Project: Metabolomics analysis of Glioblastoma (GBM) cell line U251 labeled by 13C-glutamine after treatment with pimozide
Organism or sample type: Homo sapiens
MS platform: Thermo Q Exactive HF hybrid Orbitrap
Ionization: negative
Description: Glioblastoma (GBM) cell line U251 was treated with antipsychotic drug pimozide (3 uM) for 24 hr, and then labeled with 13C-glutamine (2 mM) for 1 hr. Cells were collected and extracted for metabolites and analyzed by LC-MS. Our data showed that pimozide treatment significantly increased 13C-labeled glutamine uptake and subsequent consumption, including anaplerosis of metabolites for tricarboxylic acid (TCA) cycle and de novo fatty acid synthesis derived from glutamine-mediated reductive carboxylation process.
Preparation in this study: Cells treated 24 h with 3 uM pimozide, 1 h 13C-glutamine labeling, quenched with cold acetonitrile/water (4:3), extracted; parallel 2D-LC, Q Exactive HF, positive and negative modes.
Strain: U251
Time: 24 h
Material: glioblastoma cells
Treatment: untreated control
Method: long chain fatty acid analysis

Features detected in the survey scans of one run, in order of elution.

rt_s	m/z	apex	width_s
719	669.326	5.7e4	8
720	635.322	2.4e5	4
720	337.149	7.4e4	2
720	241.160	1.0e5	4
720	690.440	9.0e4	3
720	368.130	6.3e4	3
720	480.310	5.9e4	3
720	229.200	6.7e4	3
721	296.177	2.0e5	7
721	557.289	6.9e4	3
721	404.302	1.5e5	3
721	433.099	1.0e5	6
721	393.105	3.1e5	6
721	609.349	3.0e5	5
721	397.273	8.1e4	2
721	346.145	6.3e4	2
721	663.026	5.7e4	2
721	528.310	2.6e5	3
721	443.170	1.0e5	7
721	216.854	6.4e4	5
722	394.107	9.6e4	5
722	529.312	8.6e4	3
722	258.215	7.0e4	4
722	367.191	8.8e4	3
722	345.208	1.0e5	3
722	378.158	2.1e5	7
723	573.303	1.3e5	5
723	362.168	8.6e4	7
723	349.251	7.3e4	3
723	523.349	6.8e4	2
723	430.391	1.3e5	3
723	416.375	1.2e5	3
723	321.243	1.1e5	3
723	283.228	1.0e5	7
723	624.389	6.5e4	6
724	343.269	9.2e4	3
724	567.412	1.5e5	17
724	664.382	6.8e4	4
724	505.010	6.0e4	4
724	376.186	6.9e4	7
